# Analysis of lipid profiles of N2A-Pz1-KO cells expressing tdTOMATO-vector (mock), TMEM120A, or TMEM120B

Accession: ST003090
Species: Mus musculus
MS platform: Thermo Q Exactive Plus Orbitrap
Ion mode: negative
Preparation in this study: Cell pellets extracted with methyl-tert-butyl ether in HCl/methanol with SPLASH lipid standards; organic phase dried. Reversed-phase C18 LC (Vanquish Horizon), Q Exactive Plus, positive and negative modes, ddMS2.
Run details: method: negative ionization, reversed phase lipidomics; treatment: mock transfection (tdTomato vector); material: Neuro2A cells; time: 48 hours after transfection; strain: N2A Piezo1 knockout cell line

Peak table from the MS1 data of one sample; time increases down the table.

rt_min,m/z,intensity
14.16,575.4445,7.3e4
14.16,788.5273,5.8e4
14.16,789.6144,5.3e4
14.16,842.6312,5.2e4
14.16,256.2396,4.6e4
14.16,201.1131,4.2e4
14.17,850.6045,2.3e5
14.17,880.6459,1.5e5
14.17,797.5824,7.1e4
14.17,211.1339,5.3e4
14.17,837.5512,5.1e4
14.17,604.4580,4.4e4
14.18,627.5316,3.1e5
14.18,827.5628,2.6e5
14.18,908.3577,6.8e4
14.18,901.6003,5.5e4
14.18,772.5598,4.3e4
14.18,740.5610,1.2e5
14.18,839.5668,5.7e4
14.19,831.6603,1.6e5
14.19,884.6409,1.1e5
14.19,288.9942,9.8e4
14.19,318.9044,6.0e4
14.19,325.3109,4.6e4
14.19,634.6221,4.4e4
14.20,819.6328,3.4e5
14.20,859.6466,2.8e5
14.20,716.5603,2.8e5
14.20,824.5768,1.4e5
14.20,834.6242,1.2e5
14.20,876.6187,8.0e4
14.20,285.9996,4.8e4
14.20,879.6545,4.3e4
14.21,954.6454,3.1e5
14.21,1080.3149,2.0e5
14.21,653.5470,1.4e5
14.21,935.6590,1.2e5
14.21,807.5520,1.1e5
14.21,626.5278,8.6e4
14.21,828.5651,8.2e4
14.21,389.2694,4.7e4
14.22,699.5425,2.0e5
14.22,465.0088,9.3e4
14.22,932.6974,6.5e4
14.22,853.6402,5.4e4
14.22,729.6192,5.2e4
14.22,681.5311,5.2e4
14.22,467.0056,4.3e4
14.23,844.6464,1.7e5
14.23,875.6168,1.3e5
14.23,709.5635,5.6e4
14.23,1030.7436,5.5e4
14.23,327.1805,4.6e4
14.23,441.0691,4.6e4
14.24,669.5109,1.3e5
14.24,627.5115,9.8e4
14.24,810.6052,9.0e4
14.24,706.6810,8.3e4
14.24,477.0271,5.1e4
14.24,232.9753,4.9e4
14.24,672.4858,4.2e4
14.24,857.6782,2.8e5
14.24,555.4418,1.6e5
14.24,685.5638,1.1e5
14.24,601.4600,1.0e5
14.24,651.9119,8.2e4
14.24,766.5779,6.3e4
14.24,461.0145,5.8e4
14.24,443.3909,4.5e4
14.25,922.6565,1.6e5
14.25,481.4259,1.3e5
14.25,852.5773,1.3e5
14.25,782.5873,1.3e5
14.25,835.5678,4.9e4
14.25,1121.2666,4.7e4
14.25,624.9193,4.6e4
14.26,1118.2921,1.8e5
14.26,677.6830,7.2e4
14.26,687.5214,6.0e4
14.26,885.6443,5.1e4
14.27,946.3371,2.8e5
14.27,705.6776,1.8e5
14.27,638.5726,1.7e5
14.27,699.5217,1.4e5
14.27,810.6414,4.3e4
14.28,857.6501,2.3e5
14.28,784.5882,1.9e5
14.28,756.5839,1.3e5
14.28,876.5761,6.9e4
14.28,641.5472,5.9e4
14.28,599.5003,4.3e4
14.29,809.6047,3.1e5
14.29,820.5874,2.4e5
14.29,868.6466,1.7e5
14.29,613.5050,8.9e4
14.29,754.6226,8.7e4
14.29,853.5802,8.1e4
14.29,628.4793,7.0e4
14.29,313.0783,6.3e4
14.29,626.5733,5.7e4
